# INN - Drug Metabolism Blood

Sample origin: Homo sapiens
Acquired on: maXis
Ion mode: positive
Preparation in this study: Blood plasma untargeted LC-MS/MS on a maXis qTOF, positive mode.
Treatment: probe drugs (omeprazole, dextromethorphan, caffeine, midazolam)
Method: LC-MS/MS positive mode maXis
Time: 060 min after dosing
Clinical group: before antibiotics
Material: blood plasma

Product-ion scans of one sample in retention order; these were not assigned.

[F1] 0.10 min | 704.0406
Big peaks [over 25%]:
644.0088
Mid-size peaks [5 to 25%]:
645.0024
Small peaks [up to 5%]:
350.8990 / 442.7971 / 617.9633

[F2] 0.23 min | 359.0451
Big peaks [over 25%]:
269.0503 / 359.0455
Mid-size peaks [5 to 25%]:
96.9210 / 98.9201 / 112.8956 / 162.0540 / 180.9043 / 184.1027 / 199.9917 / 204.0273 / 255.0314 / 257.0526 / 271.0584 / 273.0438
Small peaks [up to 5%]:
114.8919 / 160.0372 / 160.9703 / 174.9339 / 243.0354 / 268.9234 / 301.0335 / 302.0414

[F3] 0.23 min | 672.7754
Big peaks [over 25%]:
112.8951 / 203.0519 / 403.0102 / 454.9552 / 460.9650 / 518.9301
Mid-size peaks [5 to 25%]:
80.9459 / 96.9208 / 106.9521 / 114.8896 / 200.0385 / 219.0270 / 232.9007 / 256.8230 / 400.7588 / 418.9863 / 456.9514 / 462.9422 / 576.8870 / 580.8777 / 636.8347 / 637.8480

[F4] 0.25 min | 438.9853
Big peaks [over 25%]:
80.9479 / 403.0072
Mid-size peaks [5 to 25%]:
138.9063 / 140.9017 / 196.8666 / 198.8601 / 200.8580 / 203.0528 / 206.8928 / 207.0240 / 222.8862 / 255.0362 / 256.8181 / 258.8210 / 261.0170 / 261.0530 / 290.8680 / 381.0231 / 382.0226 / 399.0032
Small peaks [up to 5%]:
81.0252 / 199.9913

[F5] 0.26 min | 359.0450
Big peaks [over 25%]:
359.0459
Mid-size peaks [5 to 25%]:
199.9927 / 269.0483 / 301.0415
Small peaks [up to 5%]:
132.0008 / 138.0494 / 175.0449 / 191.0379 / 197.9748 / 204.0256 / 226.0165 / 226.0684 / 242.0256 / 255.0374 / 257.0523 / 270.0517 / 271.0615 / 287.0604 / 297.0543 / 302.0458 / 313.0305 / 315.0558

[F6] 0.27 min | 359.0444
Big peaks [over 25%]:
359.0441
Mid-size peaks [5 to 25%]:
269.0500
Small peaks [up to 5%]:
130.1387 / 138.0527 / 177.9638 / 197.9644 / 199.9963 / 204.0228 / 209.0325 / 227.0150 / 243.0304 / 255.0373 / 257.0519 / 265.0240 / 270.0534 / 275.2084 / 287.0655 / 301.0412 / 302.0417 / 315.0539 / 341.0295 / 357.0038

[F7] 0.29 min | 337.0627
Big peaks [over 25%]:
337.0626
Mid-size peaks [5 to 25%]:
203.0755 / 204.0223 / 279.0574
Small peaks [up to 5%]:
132.0027 / 146.0185 / 160.0329 / 175.0450 / 178.0083 / 190.0074 / 217.0563 / 219.0242 / 221.0502 / 221.0885 / 233.0507 / 235.0673 / 247.0648 / 261.0499 / 265.0707 / 283.0755 / 291.0474 / 293.0699

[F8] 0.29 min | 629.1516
Big peaks [over 25%]:
337.0621
Mid-size peaks [5 to 25%]:
315.0796 / 338.0648 / 629.1527

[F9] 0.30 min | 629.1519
Big peaks [over 25%]:
337.0625
Mid-size peaks [5 to 25%]:
315.0813 / 338.0652 / 629.1564

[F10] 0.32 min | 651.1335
Big peaks [over 25%]:
315.0805 / 359.0444
Mid-size peaks [5 to 25%]:
269.0455 / 316.0839 / 360.0475 / 651.1323

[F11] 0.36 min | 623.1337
Big peaks [over 25%]:
331.0475 / 540.0065 / 623.1315
Mid-size peaks [5 to 25%]:
269.9356 / 274.9314 / 287.0556 / 305.0675 / 332.0517 / 349.0569 / 393.9713 / 413.9848 / 476.0039 / 477.9934 / 541.0031 / 558.0165
Small peaks [up to 5%]:
181.0668 / 207.0479 / 229.9223 / 269.0441 / 291.9387 / 333.0493 / 415.9702

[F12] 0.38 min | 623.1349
Big peaks [over 25%]:
331.0470 / 540.0064 / 623.1364
Mid-size peaks [5 to 25%]:
287.0569 / 305.0681 / 332.0512 / 349.0593 / 393.9688 / 455.9861 / 475.9950 / 477.9889 / 541.0054 / 558.0158
Small peaks [up to 5%]:
225.0538 / 353.9525

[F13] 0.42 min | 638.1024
Big peaks [over 25%]:
293.1001
Mid-size peaks [5 to 25%]:
160.0603 / 169.0623 / 271.0264 / 294.1189 / 295.0951 / 301.0127 / 315.0768 / 332.0414 / 347.0179 / 414.9710 / 418.9842 / 494.9618 / 506.8674 / 517.9539 / 591.4717
Small peaks [up to 5%]:
337.0657 / 376.0357 / 412.9504 / 431.0490 / 635.0544

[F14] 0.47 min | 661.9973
Big peaks [over 25%]:
315.0779 / 659.9777
Mid-size peaks [5 to 25%]:
175.1201 / 203.0797 / 291.9440 / 304.9632 / 308.0307 / 316.0824 / 331.0378 / 355.9902 / 375.0044 / 393.0243 / 440.9996 / 478.9950 / 515.9770 / 533.5040 / 551.5082 / 570.6146 / 621.9643 / 622.0331 / 629.9666 / 659.0749

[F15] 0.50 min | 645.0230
Big peaks [over 25%]:
219.0283 / 353.0338 / 371.0332 / 431.8068 / 458.9630 / 477.8377 / 487.0220 / 509.9290 / 575.8590 / 618.6389 / 638.9955 / 645.0251
Mid-size peaks [5 to 25%]:
352.9988 / 454.9634 / 472.9322 / 480.9932 / 484.9799 / 500.9712 / 528.9164 / 550.0313

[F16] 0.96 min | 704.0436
Big peaks [over 25%]:
644.0110
Mid-size peaks [5 to 25%]:
408.9404 / 584.9178 / 645.0227 / 645.1119
Small peaks [up to 5%]:
541.0104 / 700.2480

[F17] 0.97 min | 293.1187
Big peaks [over 25%]:
160.0605
Mid-size peaks [5 to 25%]:
86.0891 / 161.0634 / 210.9041 / 247.0917 / 264.9785
Small peaks [up to 5%]:
132.9964

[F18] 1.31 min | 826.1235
Big peaks [over 25%]:
622.0279
Mid-size peaks [5 to 25%]:
140.0626 / 203.0587 / 205.0961 / 206.1004 / 267.9414 / 311.0129 / 446.9337 / 462.9403 / 527.0588 / 532.9033 / 584.9061 / 608.7940 / 616.9519 / 623.0177 / 624.0309 / 633.4336 / 679.7008 / 740.5419 / 740.9054 / 774.9172 / 794.9260

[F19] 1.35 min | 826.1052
Big peaks [over 25%]:
205.0992 / 622.0337
Mid-size peaks [5 to 25%]:
135.0034 / 143.0737 / 146.0625 / 171.0654 / 175.0419 / 188.0733 / 206.0984 / 249.0659 / 250.0623 / 462.9635 / 618.8127 / 620.9723 / 621.9734 / 623.0446 / 626.0436 / 632.9056 / 644.0093 / 733.7142 / 747.0042 / 752.2571

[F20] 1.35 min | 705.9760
Big peaks [over 25%]:
644.0136
Mid-size peaks [5 to 25%]:
467.0768 / 576.3587 / 645.0159 / 705.9844
Small peaks [up to 5%]:
394.9503 / 459.9875 / 482.8987 / 552.0732 / 558.9501 / 589.7228 / 601.9513 / 622.0231 / 644.9643

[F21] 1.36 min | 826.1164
Big peaks [over 25%]:
188.0684 / 622.0278 / 623.0409
Mid-size peaks [5 to 25%]:
146.0569 / 189.0741 / 205.0999 / 206.0964 / 207.1104 / 333.8861 / 352.8077 / 353.0164 / 395.9651 / 526.1412 / 534.0682 / 539.9786 / 546.8790 / 558.2988 / 621.0589 / 622.8537 / 644.0231 / 712.8873 / 730.8586

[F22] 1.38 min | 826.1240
Big peaks [over 25%]:
188.0715 / 205.0952 / 622.0352
Mid-size peaks [5 to 25%]:
132.0701 / 149.0198 / 203.0535 / 210.9718 / 249.0644 / 371.9726 / 521.0273 / 620.5793 / 621.8095 / 623.0322 / 626.8328 / 640.8571 / 644.0120 / 645.0271 / 728.8600 / 765.8780 / 768.8670
Small peaks [up to 5%]:
540.0085 / 572.8524

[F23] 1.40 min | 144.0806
Big peaks [over 25%]:
144.0834
Mid-size peaks [5 to 25%]:
82.9882 / 84.9578 / 102.9666 / 117.0526 / 125.9856

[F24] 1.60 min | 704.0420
Big peaks [over 25%]:
644.0114 / 645.0159
Small peaks [up to 5%]:
580.8155

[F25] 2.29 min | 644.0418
Big peaks [over 25%]:
257.1400 / 322.9924 / 342.9323 / 360.8782 / 444.8360 / 497.3787 / 561.7620 / 632.6932 / 640.7613

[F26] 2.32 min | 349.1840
Big peaks [over 25%]:
349.1846
Mid-size peaks [5 to 25%]:
173.0931 / 219.1142 / 262.0159 / 302.9231 / 333.1504

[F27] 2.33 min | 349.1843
Big peaks [over 25%]:
349.1860
Mid-size peaks [5 to 25%]:
283.1077 / 302.9360 / 329.0262
Small peaks [up to 5%]:
121.9292 / 268.9965 / 319.1932 / 323.0824 / 328.9626

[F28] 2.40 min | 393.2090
Big peaks [over 25%]:
393.2110
Mid-size peaks [5 to 25%]:
89.0603 / 230.8738
Small peaks [up to 5%]:
220.9404 / 344.8985

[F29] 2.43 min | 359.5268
Big peaks [over 25%]:
120.0815 / 157.1060 / 175.1204 / 210.1256 / 254.1633 / 329.6686 / 353.8628
Mid-size peaks [5 to 25%]:
115.0885 / 121.0475 / 121.0854 / 143.0819 / 151.1256 / 171.0755 / 184.1140 / 193.1444 / 290.1605 / 305.1615 / 306.1646 / 307.1438 / 322.1872 / 323.1959 / 333.8265

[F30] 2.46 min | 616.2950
Big peaks [over 25%]:
165.1014 / 232.9907 / 245.9386 / 269.9366 / 274.0996 / 308.9901 / 311.9437 / 314.9929 / 349.9057 / 354.9399 / 393.9720 / 410.1193 / 468.1285 / 474.3724 / 478.0009 / 534.7950 / 539.9965 / 548.2737 / 552.4562 / 558.0164 / 610.2941 / 616.2977

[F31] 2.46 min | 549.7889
Big peaks [over 25%]:
549.7914
Mid-size peaks [5 to 25%]:
110.0741 / 118.0670 / 120.0788 / 130.0634 / 159.0886 / 211.9295 / 266.0634 / 271.1729 / 277.1333 / 280.0905 / 316.9489 / 324.1509 / 338.9902 / 357.2777 / 357.8724 / 385.0538 / 461.9157 / 470.9821 / 488.3133 / 506.7749 / 541.2868

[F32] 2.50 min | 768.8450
Big peaks [over 25%]:
187.0734 / 445.2478 / 645.3292 / 646.3347 / 758.4172 / 760.3425 / 768.8475
Mid-size peaks [5 to 25%]:
145.0618 / 175.1203 / 238.0809 / 244.1043 / 256.0880 / 274.1005 / 331.1226 / 345.1389 / 460.1647 / 574.2869 / 735.3718 / 759.4177 / 759.8564 / 765.7048 / 766.2194

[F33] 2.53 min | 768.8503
Big peaks [over 25%]:
768.8489
Mid-size peaks [5 to 25%]:
175.1241 / 187.0694 / 239.1030 / 313.1095 / 445.2629 / 460.1677 / 574.2916 / 645.3329 / 676.3220 / 758.4141 / 759.8606
Small peaks [up to 5%]:
145.0579 / 186.0398 / 213.0523 / 261.1567 / 320.1243 / 432.1678 / 575.2955 / 624.3071 / 646.3514 / 676.4669

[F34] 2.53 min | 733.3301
Big peaks [over 25%]:
574.2945 / 645.3300 / 733.3233
Mid-size peaks [5 to 25%]:
90.9709 / 142.0441 / 190.0792 / 203.0750 / 242.0792 / 261.1592 / 269.1544 / 274.1009 / 320.1227 / 359.1273 / 389.1219 / 408.9756 / 440.1791 / 446.1498 / 561.1829 / 646.3401 / 690.2394 / 708.2885 / 726.3325

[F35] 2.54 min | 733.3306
Big peaks [over 25%]:
645.3243 / 733.3323
Mid-size peaks [5 to 25%]:
187.0712 / 203.0728 / 242.0755 / 259.1093 / 389.1382 / 403.0060 / 433.7433 / 445.2585 / 561.1887 / 574.2980 / 575.2996 / 632.3094 / 646.3386 / 690.2347 / 709.2407
Small peaks [up to 5%]:
261.1701 / 302.1014 / 390.1416 / 447.2467 / 724.3195

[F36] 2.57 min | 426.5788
Big peaks [over 25%]:
110.0702 / 120.0810 / 226.1587 / 231.1748 / 258.1422 / 267.1507 / 269.1524 / 285.1364 / 295.1570 / 350.1906 / 350.2367 / 351.2329 / 364.9840 / 393.8940 / 414.1948 / 416.0320 / 423.7699
Mid-size peaks [5 to 25%]:
240.1060 / 249.1575 / 294.1533 / 295.1346 / 341.7232

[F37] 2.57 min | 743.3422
Big peaks [over 25%]:
743.3397
Mid-size peaks [5 to 25%]:
171.1177 / 214.1199 / 230.0775 / 337.1509 / 354.1844 / 382.1729 / 414.0948 / 443.0415 / 450.9865 / 461.1807 / 461.7609 / 478.0578 / 505.2675 / 542.8962 / 617.2499 / 623.3401 / 654.6475 / 659.7592 / 680.3594 / 680.8466 / 692.5037

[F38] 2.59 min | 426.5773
Big peaks [over 25%]:
110.0703 / 120.0806 / 285.1357 / 350.2325 / 393.6882 / 394.2320 / 414.1982
Mid-size peaks [5 to 25%]:
86.0959 / 111.0673 / 119.9492 / 171.9817 / 234.0944 / 243.1145 / 267.1645 / 276.1463 / 281.1638 / 295.1404 / 322.9406 / 357.2202 / 363.3557 / 375.2053 / 411.2423

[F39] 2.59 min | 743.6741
Big peaks [over 25%]:
680.3459 / 738.3195 / 743.6760
Mid-size peaks [5 to 25%]:
186.1263 / 202.0782 / 239.1038 / 349.1889 / 439.0207 / 480.1668 / 495.0115 / 497.1812 / 570.2779 / 610.3167 / 633.8647 / 644.0005 / 695.3544 / 734.7130 / 740.3881 / 740.5054 / 740.5460 / 740.7097 / 741.2153

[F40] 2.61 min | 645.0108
Big peaks [over 25%]:
251.0369 / 258.1508 / 304.9105 / 375.0845 / 440.8981 / 446.2042 / 452.8369 / 459.9127 / 466.7758 / 489.8517 / 521.6551 / 551.2979 / 553.5201 / 555.0854 / 575.3106 / 607.2870 / 616.9402 / 642.6934 / 643.3510 / 645.0197
Mid-size peaks [5 to 25%]:
585.8298 / 604.7708

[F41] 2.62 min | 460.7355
Big peaks [over 25%]:
263.1419
Mid-size peaks [5 to 25%]:
80.9443 / 112.0822 / 120.0791 / 185.0923 / 188.9174 / 193.1115 / 206.9750 / 208.9287 / 254.1607 / 264.1444 / 286.1545 / 321.1715 / 343.0090 / 350.1710 / 369.1893 / 414.1540 / 416.0818 / 424.2289 / 425.2186 / 451.7493 / 458.1741

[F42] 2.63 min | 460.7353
Big peaks [over 25%]:
263.1418
Mid-size peaks [5 to 25%]:
254.1665 / 264.1429 / 269.8681 / 321.1697 / 369.1918 / 378.1950 / 378.6912 / 424.2340 / 451.7360 / 460.7346
Small peaks [up to 5%]:
216.0132 / 226.1732 / 309.8440 / 322.1672 / 369.6564 / 379.1939 / 398.1537 / 421.1258 / 422.4456 / 424.1922 / 456.8191

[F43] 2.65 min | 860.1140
Big peaks [over 25%]:
239.0884
Mid-size peaks [5 to 25%]:
138.9054 / 240.0297 / 268.9628 / 432.2660 / 479.7159 / 535.9829 / 601.3946 / 626.9354 / 632.8987 / 642.3089 / 735.8477 / 792.3548 / 811.9293 / 851.3499 / 856.8210 / 857.0199 / 857.2540 / 857.4304 / 857.6291 / 857.8216 / 858.0514

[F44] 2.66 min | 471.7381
Big peaks [over 25%]:
86.0959 / 132.1046 / 324.1511 / 350.1577
Mid-size peaks [5 to 25%]:
130.0610 / 132.0812 / 139.0702 / 181.0638 / 195.0979 / 201.1241 / 205.1091 / 224.1266 / 225.0951 / 244.1400 / 245.1875 / 295.1585 / 341.0991 / 404.8990 / 425.8246 / 435.1713 / 437.5274 / 453.1894

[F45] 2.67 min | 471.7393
Big peaks [over 25%]:
86.0957 / 132.1028
Mid-size peaks [5 to 25%]:
86.0673 / 87.0992 / 133.1049 / 138.0648 / 174.1339 / 202.1169 / 245.1889 / 280.1246 / 296.1475 / 297.1520 / 306.1246 / 324.1429 / 335.6625 / 340.6564 / 349.1610 / 394.9009 / 397.1852 / 397.6943 / 406.1862 / 437.1426

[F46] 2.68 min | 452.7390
Big peaks [over 25%]:
120.0850 / 263.1421 / 443.7334
Mid-size peaks [5 to 25%]:
128.0892 / 150.0603 / 167.1156 / 187.1207 / 195.1176 / 226.1196 / 239.0860 / 264.1389 / 273.1438 / 287.9818 / 347.7032 / 351.1678 / 361.6957 / 370.1924 / 377.8470 / 401.2072 / 440.2261 / 451.2045 / 452.7434

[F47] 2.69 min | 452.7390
Big peaks [over 25%]:
263.1395
Mid-size peaks [5 to 25%]:
120.0793 / 149.1059 / 185.0914 / 192.1105 / 209.1451 / 237.1373 / 239.0934 / 264.1427 / 313.0555 / 322.1852 / 350.1781 / 361.1916 / 361.3569 / 370.7006 / 371.2020 / 408.2353 / 408.2661 / 435.3344 / 444.1948 / 452.7334
Small peaks [up to 5%]:
337.0609

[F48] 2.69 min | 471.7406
Big peaks [over 25%]:
86.0952
Mid-size peaks [5 to 25%]:
133.1040 / 134.1100 / 173.1287 / 245.1915 / 275.0821 / 297.1504 / 305.0923 / 306.1182 / 324.1379 / 325.1510 / 348.1306 / 350.1459 / 365.1722 / 398.2005 / 398.8238 / 430.9678 / 435.1727 / 438.8092 / 456.6995 / 459.7087 / 463.2435

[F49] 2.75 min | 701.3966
Big peaks [over 25%]:
644.0093 / 701.3892
Mid-size peaks [5 to 25%]:
80.9522 / 226.9518 / 495.8417 / 645.0098 / 646.0042
Small peaks [up to 5%]:
284.8609 / 316.9041 / 337.0890 / 395.9372 / 416.9066 / 555.9210 / 556.8970 / 658.6938

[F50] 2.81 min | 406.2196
Big peaks [over 25%]:
406.2187
Mid-size peaks [5 to 25%]:
188.1022 / 195.9497 / 235.0987 / 268.9631 / 291.1019 / 311.9846 / 357.9099 / 366.9538 / 368.0580 / 398.8850
Small peaks [up to 5%]:
232.8286 / 261.1357

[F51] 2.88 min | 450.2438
Big peaks [over 25%]:
450.2427
Mid-size peaks [5 to 25%]:
89.0588 / 91.0611 / 147.1093 / 177.0932 / 221.1360 / 237.1138 / 254.1385 / 262.8864 / 278.9547 / 290.8674 / 294.0000 / 311.3198 / 316.8921 / 334.9362 / 341.9335 / 375.9764 / 384.9708 / 390.0051 / 397.0378 / 447.0803 / 447.7436

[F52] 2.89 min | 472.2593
Big peaks [over 25%]:
472.2596
Mid-size peaks [5 to 25%]:
160.0275 / 166.0937 / 254.1480 / 260.0309 / 260.1277 / 285.1277 / 323.0056 / 387.0101 / 395.9904 / 447.0624
Small peaks [up to 5%]:
142.9370 / 192.1133 / 250.1870 / 296.1404 / 336.8674 / 440.7591 / 450.2886 / 451.6778 / 470.1428

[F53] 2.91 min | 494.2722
Big peaks [over 25%]:
494.2680
Mid-size peaks [5 to 25%]:
133.0874 / 161.1274 / 167.0928 / 226.9480 / 257.1918 / 285.1841 / 288.9236 / 316.0663 / 322.1138 / 350.9967 / 379.9456 / 434.1456 / 483.2692 / 491.7323
Small peaks [up to 5%]:
232.9430 / 284.1228 / 407.0263 / 491.2621

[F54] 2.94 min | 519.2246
Big peaks [over 25%]:
199.0219 / 343.1894 / 516.2815 / 516.7904 / 519.2286
Mid-size peaks [5 to 25%]:
89.0460 / 135.0037 / 177.1139 / 181.0166 / 217.0354 / 248.0942 / 250.9485 / 276.9615 / 284.8783 / 295.2240 / 325.0735 / 414.7996 / 439.1295 / 488.1112 / 490.2372 / 492.9226 / 517.2824

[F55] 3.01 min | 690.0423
Big peaks [over 25%]:
173.1285
Mid-size peaks [5 to 25%]:
129.1061 / 201.1289 / 226.1577 / 245.1266 / 308.1320 / 310.7439 / 341.1975 / 361.1379 / 467.8347 / 515.2826 / 539.7910 / 594.3194 / 607.3041 / 610.0529 / 653.7231 / 655.1287 / 656.7573 / 656.8594 / 657.0175 / 686.5573 / 688.2445

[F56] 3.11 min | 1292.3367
Big peaks [over 25%]:
120.0845 / 186.0789 / 204.0854 / 274.0922 / 292.1039 / 366.1424 / 657.2314 / 1277.9791
Mid-size peaks [5 to 25%]:
126.0537 / 169.0697 / 293.1082 / 360.1575 / 367.1394 / 658.2415 / 952.4732 / 1210.5468 / 1242.0483 / 1256.8627 / 1266.3707 / 1277.6393 / 1282.4075 / 1283.5233

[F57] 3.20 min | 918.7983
Big peaks [over 25%]:
102.0560 / 120.0814 / 129.1013 / 136.0752 / 155.0802 / 159.0914 / 186.1249 / 214.1156 / 226.1537 / 245.1275 / 292.1648 / 373.2072 / 687.3655 / 735.2225 / 786.4471 / 810.5019 / 857.4706 / 873.0596 / 882.4210 / 914.5798 / 915.2640 / 918.7902

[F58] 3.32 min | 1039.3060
Big peaks [over 25%]:
187.1436 / 215.1376 / 328.2229 / 343.2079 / 427.2938 / 1039.3065
Mid-size peaks [5 to 25%]:
91.0542 / 120.0803 / 188.1060 / 216.1442 / 226.1158 / 228.1337 / 237.1535 / 344.2160 / 593.8863 / 704.3983 / 770.2348 / 926.9809 / 988.8364 / 994.3006 / 1026.9331 / 1036.4944

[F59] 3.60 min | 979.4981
Big peaks [over 25%]:
86.0958 / 120.0793 / 138.0542 / 147.0802 / 168.0645 / 186.0790 / 204.0868 / 274.0922 / 292.1056 / 366.1433 / 416.2132
Mid-size peaks [5 to 25%]:
126.0582 / 127.0614 / 136.0749 / 159.0930 / 657.2410 / 702.3495 / 727.8807 / 728.4050 / 861.2636 / 873.4825 / 975.7184

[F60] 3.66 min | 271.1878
Big peaks [over 25%]:
271.1901
Mid-size peaks [5 to 25%]:
201.0587
Small peaks [up to 5%]:
106.9079 / 175.0240 / 195.1421 / 217.1959 / 237.1043 / 252.1933 / 256.2569

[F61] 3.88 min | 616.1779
Big peaks [over 25%]:
557.1622 / 616.1741
Mid-size peaks [5 to 25%]:
163.1510 / 167.9399 / 168.9510 / 182.9317 / 185.0402 / 233.9261 / 245.9275 / 290.9191 / 327.1850 / 331.9576 / 347.8333 / 354.9396 / 376.4076 / 382.8516 / 408.8428 / 413.9818 / 498.1457 / 540.0039 / 543.4466 / 571.2565

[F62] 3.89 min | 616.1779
Big peaks [over 25%]:
616.1777
Mid-size peaks [5 to 25%]:
557.1608 / 558.1695 / 614.1809
Small peaks [up to 5%]:
227.9196 / 252.9259 / 254.9312 / 273.1313 / 283.1111 / 290.9238 / 299.1396 / 309.9476 / 351.9636 / 393.9712 / 432.8790 / 497.1273 / 498.1376 / 499.1339 / 527.1454 / 559.1635 / 560.1847 / 614.1185

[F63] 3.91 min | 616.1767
Big peaks [over 25%]:
616.1779
Mid-size peaks [5 to 25%]:
557.1631 / 614.1761
Small peaks [up to 5%]:
99.9848 / 248.9245 / 317.0794 / 333.9520 / 336.9511 / 344.3713 / 349.9706 / 355.1791 / 475.9876 / 483.7386 / 496.1686 / 498.1563 / 530.6303 / 553.2587 / 555.1709 / 556.7000 / 558.1647 / 560.1450 / 599.1970
